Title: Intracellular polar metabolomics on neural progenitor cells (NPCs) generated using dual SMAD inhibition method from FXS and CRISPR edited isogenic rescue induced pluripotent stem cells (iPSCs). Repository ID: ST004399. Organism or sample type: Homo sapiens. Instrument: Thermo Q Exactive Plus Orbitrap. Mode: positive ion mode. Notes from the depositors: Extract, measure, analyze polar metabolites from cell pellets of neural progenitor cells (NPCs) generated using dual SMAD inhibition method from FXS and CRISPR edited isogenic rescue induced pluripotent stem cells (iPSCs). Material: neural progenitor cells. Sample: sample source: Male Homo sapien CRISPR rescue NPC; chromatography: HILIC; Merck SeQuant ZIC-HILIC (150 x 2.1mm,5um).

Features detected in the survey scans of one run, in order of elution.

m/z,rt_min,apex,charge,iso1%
205.086,14.70,3.4e4,-,-
104.118,14.73,4.5e5,-,-
358.233,14.73,4.7e4,-,-
157.028,14.73,3.6e4,-,-
132.149,14.73,3.4e4,-,-
268.118,14.75,8.5e4,-,-
355.944,14.75,3.9e4,-,-
128.090,14.75,3.6e4,-,-
125.060,14.75,3.4e4,-,-
205.118,14.78,4.8e4,-,-
277.061,14.78,4.1e4,-,-
115.050,14.78,4.0e4,-,-
180.044,14.78,3.8e4,-,-
828.421,14.78,3.6e4,-,-
416.866,14.78,3.5e4,-,-
297.960,14.78,3.1e4,-,-
206.102,14.80,6.4e4,-,-
294.202,14.80,3.7e4,-,-
193.122,14.83,4.5e4,-,-
164.082,14.83,3.2e4,-,-
706.224,14.85,5.2e4,-,-
225.123,14.85,3.7e4,-,-
164.107,14.85,3.2e4,-,-
370.981,14.87,3.5e4,-,-
192.065,14.87,3.1e4,-,-
196.097,14.90,3.9e4,-,-
101.116,14.95,4.7e4,-,-
358.233,14.95,4.0e4,-,-
222.181,14.95,3.9e4,-,-
122.078,14.95,3.9e4,-,-
177.066,14.95,3.5e4,-,-
88.079,14.97,7.0e4,-,-
212.104,14.97,6.0e4,-,-
206.025,14.97,5.2e4,-,-
136.067,14.97,4.8e4,-,-
89.073,14.97,4.7e4,-,-
268.186,14.97,4.0e4,-,-
198.076,14.97,3.8e4,-,-
154.050,14.97,3.6e4,-,-
147.092,14.97,3.4e4,-,-
88.095,14.97,3.3e4,-,-
91.055,14.99,8.6e4,-,-
123.060,14.99,5.4e4,-,-
178.035,14.99,4.2e4,-,-
183.079,14.99,3.8e4,-,-
122.086,15.02,5.3e4,-,-
212.105,15.02,5.0e4,-,-
81.070,15.02,4.1e4,-,-
163.144,15.02,3.8e4,-,-
156.065,15.04,4.9e4,-,-
137.107,15.04,4.7e4,-,-
203.102,15.04,3.5e4,-,-
119.086,15.07,1.2e5,-,-
268.092,15.07,6.6e4,-,-
152.082,15.07,4.4e4,-,-
174.112,15.07,3.4e4,-,-
205.086,15.07,3.3e4,-,-
400.243,15.07,3.3e4,-,-
268.118,15.09,8.3e4,-,-
123.060,15.09,5.2e4,-,-
331.944,15.09,5.0e4,-,-
215.157,15.09,4.8e4,-,-
617.696,15.09,4.3e4,-,-
195.088,15.09,3.9e4,-,-
174.149,15.09,3.8e4,-,-
163.075,15.09,3.7e4,-,-
338.908,15.09,3.6e4,-,-
152.107,15.12,4.1e4,-,-
109.101,15.12,3.6e4,-,-
192.102,15.12,3.2e4,-,-
710.219,15.14,1.1e5,-,-
91.055,15.14,9.1e4,-,-
259.956,15.14,4.3e4,-,-
484.975,15.14,4.2e4,-,-
148.087,15.14,3.9e4,-,-
280.186,15.16,5.4e4,-,-
170.117,15.16,4.6e4,-,-
176.118,15.16,4.1e4,-,-
160.116,15.16,3.8e4,-,-
221.074,15.16,3.5e4,-,-
88.095,15.16,3.2e4,-,-
118.082,15.21,8.1e4,-,-
216.087,15.21,4.4e4,-,-
157.028,15.24,3.4e4,-,-
201.160,15.24,3.0e4,-,-
710.362,15.26,5.2e4,-,-
154.050,15.26,4.7e4,-,-
111.064,15.26,3.5e4,-,-
378.900,15.26,3.4e4,-,-
150.077,15.28,1.5e5,-,-
184.097,15.28,5.2e4,-,-
147.983,15.28,5.1e4,-,-
115.050,15.28,4.0e4,-,-
177.066,15.28,3.4e4,-,-
122.085,15.31,5.0e4,-,-
365.206,15.31,3.4e4,-,-
123.059,15.33,5.0e4,-,-
280.162,15.33,3.5e4,-,-
206.081,15.36,3.3e4,-,-
85.029,15.38,4.3e4,-,-
